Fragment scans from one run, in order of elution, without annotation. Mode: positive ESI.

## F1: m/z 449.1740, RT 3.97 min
104.1094=39,112.1157=54,136.0838=38,153.0085=37,174.0877=40,197.0933=44,201.0087=51,260.1684=44,275.1178=44,285.1018=38,287.0803=84,307.1521=43,317.1749=55,318.1545=49,322.1765=89,333.1537=39,336.2163=42,349.1748=82,349.1942=44,351.1814=45,389.2572=40,390.2617=43,390.2816=40,391.1919=100,403.1886=47,407.2104=39,432.2607=44,432.2872=54

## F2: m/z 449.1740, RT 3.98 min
84.0431=27,97.0356=47,113.0203=28,120.0907=28,138.1363=63,140.0332=35,143.0868=27,145.1076=37,149.0119=35,161.0897=32,171.1451=31,187.1118=41,214.1077=36,219.0333=32,219.1278=26,234.0290=27,257.1034=66,275.1047=36,279.1312=44,281.0742=26,290.0395=27,291.1609=31,294.1616=35,388.1920=42,403.2348=43,406.2636=49,432.1290=100,449.1684=53

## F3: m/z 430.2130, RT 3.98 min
82.0713=70,83.0858=44,91.0647=45,112.1130=81,118.0489=100,118.0917=41,128.0757=51,131.0700=73,138.0569=90,151.0981=44,160.0476=42,190.1230=36,220.0925=70,225.1026=41,240.1275=41,245.1666=40,271.1618=49,325.1889=40,332.1839=44,348.1161=42,348.1834=44,371.1247=67,376.2175=55,382.1324=45,385.1671=52,394.7067=37,401.2007=44,412.2275=86

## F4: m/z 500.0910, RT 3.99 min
96.0428=11,114.0934=12,153.0299=9,162.0173=16,209.1299=11,216.1408=11,217.0509=12,218.0464=10,220.0668=10,235.0177=10,264.0463=22,306.0565=30,306.0663=11,307.0659=12,368.1628=30,379.1006=100,380.1066=11,381.0620=30,382.1718=10,390.6642=25,416.2019=11,418.2289=12,438.2499=18,441.2683=11,463.9033=11,482.2670=11,483.1379=11,483.3227=13

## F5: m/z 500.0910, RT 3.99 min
70.0711=7,128.1064=6,149.0222=10,151.0370=7,190.1288=5,216.1236=12,234.0422=6,235.0176=6,235.0278=11,238.1235=9,248.0824=6,269.0403=7,271.0802=5,306.0326=6,306.0592=59,307.0531=6,328.0686=5,333.1925=5,339.1366=5,363.1587=5,363.1840=5,378.6501=7,379.1016=100,380.1027=20,404.2781=5,429.2141=6,483.1492=5,491.6768=6

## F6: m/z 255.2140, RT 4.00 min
79.0516=7,79.0584=11,82.9819=7,83.0891=7,100.9934=7,110.9717=12,110.9783=36,123.0826=7,126.9702=20,127.9775=10,128.9854=13,129.0295=12,136.0780=8,138.0889=9,138.1007=7,155.1231=16,156.0452=6,156.1382=100,172.9769=7,173.1622=20,173.1742=7,182.1570=6,196.0598=8,214.0527=7,238.2205=7,240.1289=9,241.1048=10,241.1141=8

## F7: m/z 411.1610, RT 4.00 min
108.0418=10,112.1021=14,114.0937=11,124.0850=11,126.0543=11,144.1077=10,155.0934=23,160.9965=8,172.9706=14,174.1573=10,181.1001=11,199.1442=100,205.0224=9,207.0696=9,213.0663=8,214.1404=37,214.1571=9,222.1572=9,281.0970=14,282.0942=8,303.1500=9,311.1115=11,312.0947=8,337.2380=8,349.2024=9,393.1594=28,393.1722=12,411.1661=14

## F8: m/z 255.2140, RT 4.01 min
81.0630=5,82.9789=5,82.9869=7,91.0542=4,93.0715=14,110.9769=16,114.0916=8,114.0984=6,121.0978=11,126.9711=6,128.0707=7,137.0302=5,139.1083=6,154.1151=5,156.1379=100,156.1488=22,157.1502=7,160.1101=4,173.1595=6,173.1685=7,173.1758=6,180.1078=4,191.1006=4,192.9837=4,201.1470=4,209.1279=4,210.0718=5,213.0780=5

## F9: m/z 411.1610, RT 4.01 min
84.0797=24,108.0836=21,110.9784=40,112.0953=18,112.1104=48,112.1212=51,114.1020=26,145.0534=18,156.1326=18,160.9967=28,172.9743=19,181.1420=21,185.1082=17,190.1077=21,199.1460=100,214.1479=67,220.1375=16,233.0946=17,234.1210=22,237.0210=15,243.0809=25,249.1698=20,266.1468=17,311.0497=20,312.1713=33,336.2174=29,347.1609=21,393.1850=47

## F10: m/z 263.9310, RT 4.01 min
68.0543=8,80.0476=8,80.0583=11,84.0634=8,98.0973=7,107.0916=8,108.0847=9,109.0704=11,120.0769=10,122.1047=19,133.9928=8,134.0659=12,149.0215=11,149.0289=11,163.0746=8,165.0624=11,171.0934=22,180.1516=19,181.1068=12,182.1376=10,182.1483=17,182.9661=8,183.1165=8,185.0991=8,216.1147=8,218.1298=11,237.0846=8,247.1825=100

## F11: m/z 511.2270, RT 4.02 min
86.1026=6,120.0801=11,146.0678=5,146.0950=5,156.0874=5,182.0781=9,190.1024=10,204.1416=11,210.1633=6,217.0959=17,218.1044=8,275.1404=11,315.0851=9,327.1562=5,331.1931=6,368.2672=5,380.1645=18,383.1933=13,385.3347=8,395.2209=7,415.1237=5,453.1295=5,468.2104=8,468.2257=12,468.2563=6,494.2490=6,495.2287=5,511.2195=100

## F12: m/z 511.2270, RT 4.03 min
86.0951=10,120.0807=12,144.0787=5,146.1047=7,165.0536=6,168.0420=5,190.1117=6,191.1189=11,200.1422=11,216.1270=5,217.0940=12,217.1030=8,218.1037=9,231.1570=6,259.1519=7,282.1216=19,294.0754=5,295.1679=10,332.1176=7,353.1981=6,409.1817=6,450.1754=6,452.2153=5,453.2063=7,471.1766=5,483.2453=6,494.2424=10,511.2200=100

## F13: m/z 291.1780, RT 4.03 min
83.0871=22,85.0412=12,105.0433=9,110.0986=17,118.0610=16,126.1241=12,128.0546=9,132.0791=14,134.0619=11,135.0802=16,136.0809=9,147.1000=14,149.1051=11,153.0591=13,163.1190=30,163.1276=26,173.1118=17,191.1197=100,209.1229=15,209.1336=11,209.1456=12,210.1135=12,232.1505=15,238.1345=14,246.1905=25,250.1642=24,274.1810=13,274.1918=26

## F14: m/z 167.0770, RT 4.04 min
77.0378=4,77.0430=12,79.0564=32,79.0606=10,84.9600=100,91.0547=32,91.0614=10,96.0644=5,103.0551=11,104.0449=5,105.0735=20,106.0759=4,107.0473=5,107.0697=5,107.0851=27,108.9672=5,109.0639=15,115.0582=6,117.0573=4,120.0502=5,125.0128=10,129.0718=5,133.0250=9,140.0534=5,141.0585=5,149.0954=10,152.0559=5,167.0799=6

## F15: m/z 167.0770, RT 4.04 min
65.0472=5,79.0539=9,79.0622=7,81.0728=22,84.9599=100,84.9682=18,85.9666=5,91.0532=10,91.0589=6,92.0563=4,96.0567=8,96.0673=3,105.0714=18,107.0859=8,107.9684=4,108.0854=5,109.0655=9,110.0684=8,114.0487=7,115.0523=4,122.0992=3,127.0512=4,127.0567=3,130.0616=5,139.0540=8,140.0615=6,149.0646=4,153.0756=3

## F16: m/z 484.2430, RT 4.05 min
112.1139=10,114.0945=10,121.0755=24,149.0993=8,185.1177=21,208.1273=8,208.1411=11,210.1452=18,210.1594=12,224.1226=13,226.1496=12,227.1740=10,228.1581=22,301.0816=10,323.2342=43,339.2454=9,340.2525=23,341.2432=100,341.2619=17,355.2259=8,358.2687=14,402.1752=8,448.2065=11,449.2316=14,450.2942=29,466.2494=9,467.3216=14,468.2572=15

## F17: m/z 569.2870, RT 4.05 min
84.0875=16,112.0755=11,140.0794=13,204.0757=11,255.1982=12,282.1101=11,302.0535=18,323.2237=13,327.2269=12,366.2033=12,376.1494=11,390.2456=14,392.2792=12,401.1584=53,408.2135=100,423.1147=11,431.1466=11,446.0804=16,479.2475=11,481.6897=16,507.2494=29,525.2757=11,533.1761=17,537.2472=12,552.2839=12,553.2433=11,553.3809=11,563.3510=16

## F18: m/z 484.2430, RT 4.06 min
114.0898=22,114.0998=23,128.0689=12,135.0700=12,155.1013=11,201.1184=16,207.0945=12,207.1302=13,210.1484=46,224.1361=20,226.1448=12,242.1512=17,244.2179=15,288.1382=12,323.2310=64,323.2471=23,337.2098=26,340.2600=23,341.2458=100,354.2336=22,358.2831=37,420.1285=17,430.2367=12,448.2101=13,448.2351=21,449.2242=14,466.2482=59,467.2168=13

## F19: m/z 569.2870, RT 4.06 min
79.0570=39,112.9286=37,146.0513=21,169.1423=20,184.0918=20,185.0753=20,257.0980=46,268.1160=20,313.2177=20,320.1601=44,330.2578=41,331.2315=30,352.0677=23,357.1678=20,371.1013=21,401.1445=73,408.2078=80,408.2231=100,409.2115=20,428.9356=38,445.2662=22,449.9182=39,474.8231=21,478.1050=34,478.7785=51,521.2715=39,534.2102=20,552.2204=24

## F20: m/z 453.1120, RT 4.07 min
60.0468=36,83.0854=29,112.1119=100,133.0744=29,140.0690=48,149.0912=37,156.1044=34,170.1296=39,185.0824=33,187.0633=42,202.1259=30,204.0107=51,223.0595=33,226.0975=33,236.9579=42,244.0155=33,253.9554=32,264.1478=35,316.1679=33,316.1790=61,325.1526=36,393.0386=32,395.0860=67,395.1034=61,417.6667=36,418.1849=73,436.1851=37,436.2076=68

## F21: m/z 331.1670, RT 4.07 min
100.1132=9,101.0603=10,112.1110=25,114.0954=20,121.0977=14,123.0585=18,127.0629=9,137.0956=9,150.0211=10,151.1213=9,186.1008=10,190.0542=9,190.1062=26,194.1285=15,200.0311=9,203.0475=10,205.1340=100,205.1472=18,217.0950=24,217.1081=53,218.1049=10,249.0743=10,249.1184=9,249.2051=17,287.2147=11,296.0388=10,301.1634=16,331.1683=26

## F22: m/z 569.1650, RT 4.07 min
72.0844=31,127.0378=39,137.0948=40,139.0694=37,200.1625=35,231.9975=34,283.1363=57,286.1339=33,329.1775=36,331.1877=33,368.1104=42,383.2077=33,401.1392=100,404.1817=33,408.1679=41,408.1812=34,408.2167=53,410.1568=35,432.2091=63,447.2904=36,466.6585=41,479.1653=67,481.2470=51,526.2953=40,527.2379=52,542.2199=45,558.3330=36,558.5924=39

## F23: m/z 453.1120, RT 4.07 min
112.1141=100,116.1131=34,144.1115=22,145.0535=21,152.9789=20,155.0989=20,172.1342=41,190.1276=20,198.0797=19,204.0128=34,208.1376=50,210.1491=20,226.1480=21,252.0752=26,279.1120=21,316.1800=52,324.1176=21,336.2234=22,338.1853=24,370.1450=31,393.1773=21,395.0984=18,418.1701=22,418.1937=58,436.1875=52,436.1984=19,436.2303=27,436.2510=22

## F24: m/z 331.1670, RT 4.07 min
101.0559=4,112.1125=5,114.0905=5,123.0522=14,137.1034=4,145.0754=4,150.0183=7,158.0889=4,171.0643=4,203.0460=5,205.1346=100,205.1552=4,206.1251=5,217.1032=30,217.1187=7,243.1620=4,249.0806=4,249.1302=4,249.1669=10,250.1052=4,251.1055=4,261.1992=4,262.1479=4,270.0689=5,288.1670=4,288.1996=4,296.1821=6,331.1649=13

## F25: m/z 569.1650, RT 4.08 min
84.0828=28,86.0874=28,122.0284=28,189.0572=41,223.1658=74,243.1397=31,256.2001=40,257.1005=42,262.1696=31,288.1741=31,367.2470=42,380.1931=32,389.0879=55,393.2962=38,401.1326=34,402.1085=36,411.1109=29,422.2048=40,443.3583=34,451.2014=30,483.1866=37,490.1780=28,519.7100=52,525.2634=100,532.2775=49,533.2827=32,551.2672=33,552.2526=48

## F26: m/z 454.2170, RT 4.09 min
108.0832=29,110.0823=25,112.1086=38,112.1162=41,126.0531=60,127.0394=31,145.0496=25,156.1071=27,172.1295=27,172.1374=63,209.1447=22,212.1391=22,260.0865=24,280.1592=25,281.1409=22,282.9816=24,292.0865=51,298.1628=28,313.1013=41,316.1746=100,316.1886=31,321.1959=31,337.0955=26,349.0902=23,372.1483=22,418.1912=78,436.1981=100,437.2107=26

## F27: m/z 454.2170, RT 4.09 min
90.0556=7,110.0351=7,112.1132=100,116.0393=8,126.0537=22,126.0613=8,127.0389=19,145.0481=13,145.0572=8,170.1214=10,172.1323=18,172.1412=15,187.0574=9,190.1235=13,193.0577=16,205.0775=9,208.1339=13,216.1249=9,316.1758=73,317.1793=8,343.1588=11,409.2401=13,418.1741=13,418.1898=37,436.1980=31,436.2447=13,437.2089=7,454.2180=17

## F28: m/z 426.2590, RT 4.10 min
122.1067=67,129.0741=55,139.1228=38,141.1013=43,178.1329=76,179.1123=38,182.1167=41,182.1238=62,184.0731=66,200.1333=53,207.0684=49,213.1626=100,215.1539=77,227.1659=74,232.0671=92,245.1778=42,246.0923=53,263.2039=55,282.1189=39,295.0677=53,299.1315=73,338.1198=47,363.8404=40,369.1707=43,382.2432=94,408.2249=43,408.2691=42,422.1739=55

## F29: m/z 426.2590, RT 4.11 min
111.0469=57,112.1224=90,126.1295=66,127.0808=59,142.1272=87,163.9973=52,164.1089=87,206.1211=57,213.1725=100,227.1712=63,227.1800=95,234.0835=57,239.1370=61,260.0752=61,272.1276=64,273.0891=56,279.1710=67,284.2298=64,301.1903=52,320.1298=69,346.2452=84,351.0309=66,362.2044=67,379.2276=77,381.1360=56,408.1944=72,409.1866=59,423.1107=56

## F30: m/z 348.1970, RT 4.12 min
95.0581=13,97.0661=6,100.1151=5,112.1093=8,121.0384=5,121.1056=7,125.0298=6,133.1089=9,141.0931=5,148.1152=6,149.0572=5,156.1390=7,159.1347=6,188.0483=10,207.0133=5,211.1148=5,220.0989=6,229.1422=100,229.1635=9,231.0999=7,246.1132=7,249.1175=5,261.1113=8,266.1431=9,267.1373=6,289.1804=6,289.1937=8,306.1279=5

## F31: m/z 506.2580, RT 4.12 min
65.0457=53,122.0233=100,133.0858=23,140.0318=42,164.9869=23,187.0244=27,194.0845=53,208.1384=23,242.1120=23,249.2030=36,271.1205=23,288.1355=75,313.1260=34,334.2083=25,345.1908=31,351.0762=25,389.2545=23,390.2444=25,396.2613=51,402.2181=67,407.2663=37,409.1045=24,433.0955=29,434.2875=41,446.2359=23,449.2543=41,462.2739=26,499.9979=73

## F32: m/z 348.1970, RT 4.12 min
107.0872=10,114.1033=14,127.0785=10,137.0588=12,148.0730=11,205.8562=14,213.1779=10,220.1448=17,221.1707=14,229.1423=100,231.1183=10,237.1121=13,242.1446=15,250.1394=10,251.1730=12,262.0384=11,266.1336=35,267.1385=19,267.1622=10,272.9893=14,279.0193=10,286.1742=15,290.0499=9,290.1581=12,303.1101=13,330.2038=15,331.1803=15,348.2017=12

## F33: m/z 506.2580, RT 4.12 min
86.1044=100,112.1070=31,126.0908=20,140.0323=58,144.0625=25,160.1187=21,178.1189=33,179.1069=60,184.0729=26,205.1056=23,217.1355=19,226.1146=22,229.0826=26,272.0934=27,321.2271=35,333.1307=42,347.1447=24,358.1788=26,370.1442=31,375.6560=20,430.1416=29,448.7644=34,453.1780=36,462.2739=21,464.3035=28,471.2510=38,489.3234=50,501.3454=23

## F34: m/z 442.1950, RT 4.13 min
86.1016=5,104.1082=34,112.1160=10,118.0652=5,125.0318=6,149.0280=9,155.1005=7,162.0719=7,169.0609=12,184.0731=100,192.1610=7,192.1684=9,220.1180=4,220.1291=6,228.1163=9,235.0992=5,259.1182=5,266.1502=5,269.0788=5,309.0463=4,310.1595=6,326.2522=6,327.1496=4,343.1002=7,345.1290=9,349.1140=4,384.1464=6,425.2650=5

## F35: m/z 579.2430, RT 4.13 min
171.1228=86,191.0412=53,201.0225=73,216.1247=53,227.1755=100,237.1329=61,284.1584=61,307.0595=67,324.0866=59,331.0666=51,335.2116=61,362.2116=55,381.1060=75,385.1703=67,386.2562=51,418.2024=82,420.1038=63,440.7147=51,444.7173=53,447.0837=71,453.7961=61,479.2388=55,490.2462=75,495.2671=69,498.1397=82,518.2902=51,563.7484=59,567.3029=60

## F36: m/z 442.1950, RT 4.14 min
104.1070=36,112.1085=9,114.0895=12,145.0954=7,161.0796=8,181.1308=8,182.1220=9,184.0696=72,184.0796=100,185.0728=11,189.1387=8,192.1387=7,207.1294=12,222.0822=8,243.0526=8,259.1151=11,341.1681=11,343.0876=17,344.9549=8,349.0930=8,355.1240=8,360.1077=12,383.2316=10,384.2374=9,385.1548=13,397.1447=9,399.2855=11,424.2313=8

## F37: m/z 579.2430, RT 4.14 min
73.0302=43,99.0486=48,114.0918=49,118.0956=48,123.0863=41,136.0778=90,147.0764=74,236.1306=57,257.0814=41,274.1929=46,304.1088=46,305.0962=62,313.1148=41,319.1272=41,322.7081=56,342.1615=52,392.1927=44,399.1803=57,443.1942=44,444.1738=44,451.1949=56,468.2218=56,521.2654=93,533.2184=100,533.2576=41,541.6951=48,544.2592=43,561.1831=41

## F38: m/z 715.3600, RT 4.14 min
112.1167=2,231.1382=2,290.1624=2,299.1338=2,346.6777=5,373.1822=2,375.1761=2,376.1656=3,407.1572=2,433.1064=2,451.2064=2,463.0372=2,468.1607=2,475.3619=2,490.1920=2,518.1890=2,553.2794=3,555.1840=5,609.2134=2,656.3845=3,669.0986=2,676.2397=2,676.2675=2,678.2684=2,683.3058=4,698.1446=2,701.3646=3,715.3700=100

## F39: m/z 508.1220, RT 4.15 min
94.0295=16,95.0378=7,113.1154=5,122.0219=57,122.0284=70,123.0279=18,140.0341=100,140.0430=35,141.0394=9,185.0861=5,207.0710=5,207.0806=12,293.0757=7,310.2496=6,322.2214=6,336.0973=8,362.1488=6,364.0707=6,383.1598=5,385.2372=9,407.1870=4,409.1215=15,435.1972=5,444.1478=6,448.2318=10,449.9624=6,467.1266=6,482.1447=5

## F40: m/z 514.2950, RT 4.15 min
84.0842=12,89.0650=11,112.1206=11,133.0887=13,144.1076=14,149.0997=9,180.0646=12,200.1084=9,222.1460=13,235.0404=10,279.1246=10,288.1462=21,294.1534=14,300.1737=15,322.2556=15,323.1019=23,333.1114=21,334.2117=11,365.1120=12,392.3387=14,393.0844=9,409.0509=14,442.9349=9,469.1977=10,470.1840=23,496.1893=14,496.3221=19,514.3013=100

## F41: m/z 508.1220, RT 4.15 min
94.0286=7,105.0661=3,112.0608=3,112.1129=7,122.0240=100,140.0337=92,141.0380=8,142.1159=4,184.0755=3,207.0811=7,244.1640=4,246.9365=3,295.1260=4,310.1950=3,372.1272=6,380.2836=4,395.2298=4,403.1959=5,428.1731=3,430.1408=5,441.2077=5,463.2255=3,472.1841=3,491.3529=3,498.3499=4

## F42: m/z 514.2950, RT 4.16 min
69.0669=40,72.0838=44,112.1097=47,127.0417=52,181.1245=60,183.0339=45,187.1091=60,207.1094=81,207.1275=39,224.1027=60,226.1606=53,245.1718=45,259.1808=79,262.0445=83,288.1671=41,306.1587=73,318.1003=40,332.1104=48,352.0667=53,353.1218=55,376.2004=51,454.1541=45,472.2137=53,478.1839=48,479.0655=71,484.7916=41,496.3027=50,497.2538=100

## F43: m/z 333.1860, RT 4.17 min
112.1131=35,122.0908=7,125.0621=11,130.0422=9,130.0520=23,130.0597=17,135.0592=6,136.9107=10,140.0868=9,157.1014=7,168.1285=9,169.0671=10,185.0674=10,205.1338=12,205.1436=9,212.1285=12,215.1133=7,216.1091=6,220.1428=7,233.1313=100,234.1098=18,234.1225=44,245.1356=8,251.1470=13,277.1909=8,293.0380=6,307.2531=18,316.2007=17

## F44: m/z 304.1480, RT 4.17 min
112.1213=27,123.0849=53,133.0867=36,140.1122=27,145.0241=35,153.1786=32,156.0856=60,163.0539=35,176.0734=44,177.1105=44,179.1131=51,185.0991=41,190.1310=67,200.1070=66,202.0533=32,204.0983=27,204.1430=56,205.1387=41,206.1000=29,206.1203=89,207.1531=28,217.1126=29,222.1177=53,223.1049=39,223.1465=100,244.0598=35,246.1573=37,282.0931=28

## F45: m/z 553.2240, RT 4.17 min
70.0645=90,144.0351=59,168.0734=51,192.1621=44,195.1141=46,201.0925=60,210.1257=80,216.1046=61,218.1335=53,228.0712=41,231.1606=61,252.9995=49,326.1429=50,357.7208=46,383.1638=94,389.2203=67,394.2200=41,436.1211=41,437.1781=57,449.1409=77,455.1178=74,468.2220=76,475.2569=47,495.2493=100,498.5693=67,504.8784=53,509.8146=61,536.2349=76

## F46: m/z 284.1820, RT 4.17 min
55.0603=9,97.0964=13,98.1005=13,107.0851=33,109.1037=22,110.0733=19,112.1100=37,112.1197=17,122.0326=17,125.0965=100,126.9724=10,127.1165=10,135.0465=15,143.1057=53,143.1174=11,144.0683=9,152.0610=16,153.0747=9,166.1289=41,172.0803=13,184.1380=13,187.0776=12,202.0846=10,203.0768=23,225.1086=16,249.0830=15,249.1329=11,284.1827=10

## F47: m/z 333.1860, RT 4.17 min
83.0590=6,91.0535=5,99.0830=7,124.0405=5,129.0764=6,130.0504=19,135.0800=6,149.0722=8,162.1263=13,189.1536=15,205.1348=6,206.1165=19,215.1347=5,217.0983=7,232.1586=8,233.0777=6,233.1317=100,234.1046=18,234.1177=9,234.1262=10,234.1406=6,251.1423=20,252.1317=5,256.0782=7,273.2095=6,274.1811=7,305.2268=5,333.1841=15

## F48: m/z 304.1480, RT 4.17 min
79.0611=20,98.0645=44,107.0894=30,119.0473=19,136.0731=17,145.0217=18,163.0439=100,163.1145=22,176.9865=25,185.0379=18,189.0032=31,204.0560=20,204.9840=31,205.1340=23,206.0080=19,206.1179=23,208.1777=29,215.1363=43,216.1133=63,220.0489=27,223.1073=25,223.1174=29,223.1375=44,223.1478=37,245.0920=18,245.8900=20,246.1552=29,262.1435=18

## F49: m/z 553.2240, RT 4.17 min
140.0810=52,190.1368=38,215.0599=55,236.1392=42,255.1848=50,265.1679=49,275.1186=47,343.2101=43,348.1533=37,355.1685=49,388.9686=50,391.1094=59,392.1817=66,394.1895=37,394.2186=40,436.2176=70,450.6913=42,451.2248=100,481.1401=44,493.2707=42,495.2452=70,510.3166=44,513.0691=40,516.2028=59,518.2657=38,521.0841=45,522.2505=57,536.2432=58

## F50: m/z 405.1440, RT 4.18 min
131.0737=16,167.0206=44,207.0655=19,210.1532=22,211.1454=33,232.0581=39,245.1047=32,255.0656=16,266.1431=25,283.0622=16,284.8721=18,303.1373=21,305.1173=24,305.1589=31,307.1692=22,323.1696=19,333.2718=25,340.0893=21,342.0351=16,347.1679=100,348.1656=18,359.2045=17,360.1222=19,361.1497=66,365.2007=31,387.1361=22,387.1913=18,388.2185=18

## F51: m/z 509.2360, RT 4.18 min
112.1120=45,135.0835=36,136.0770=62,140.0333=58,165.0594=36,166.0516=41,168.1458=38,206.0920=57,272.0889=78,276.1436=66,283.2455=34,291.1778=37,330.1394=61,357.1771=55,369.1820=38,381.1493=39,407.0830=59,409.1848=48,410.1349=42,413.2592=42,428.2610=38,434.0057=36,438.2294=73,438.2743=43,450.1309=100,467.2812=38,487.1668=42,492.1423=36

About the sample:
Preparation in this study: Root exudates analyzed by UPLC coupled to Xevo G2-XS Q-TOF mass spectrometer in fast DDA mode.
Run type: pooled QC
Title: CoverCrop RootExudates LCMS/MS DDA
